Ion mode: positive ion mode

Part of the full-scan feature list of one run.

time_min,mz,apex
0.10,303.875,9.5e0
0.12,187.981,1.1e1
0.14,223.062,1.2e1
0.17,133.977,1.1e1
0.17,113.939,9.1e0
0.17,221.082,9.1e0
0.19,161.970,1.4e1
0.19,153.958,6.1e0
0.20,382.847,1.1e1
0.22,291.887,9.1e0
0.25,267.901,1.1e1
0.25,223.993,6.1e0
0.27,118.960,6.5e0
0.29,236.947,1.0e1
0.31,383.845,1.2e1
0.32,100.959,1.4e1
0.34,195.915,9.1e0
0.36,133.980,7.1e0
0.36,444.770,7.1e0
0.36,153.958,6.1e0
0.37,161.973,1.4e1
0.37,117.934,1.3e1
0.41,101.006,6.1e0
0.44,126.968,1.1e1
0.44,101.509,8.1e0
0.44,195.919,7.1e0
0.49,133.974,1.1e1
0.49,124.956,1.0e1
0.49,223.989,9.1e0
0.49,442.773,6.1e0
0.51,108.958,8.1e0
0.53,221.088,1.0e1
0.53,100.011,9.1e0
0.53,667.630,3.0e0
0.54,110.978,1.6e1
0.54,161.967,1.4e1
0.54,287.850,5.1e0
0.59,144.962,1.7e1
0.59,236.939,8.1e0
0.61,185.988,1.2e1
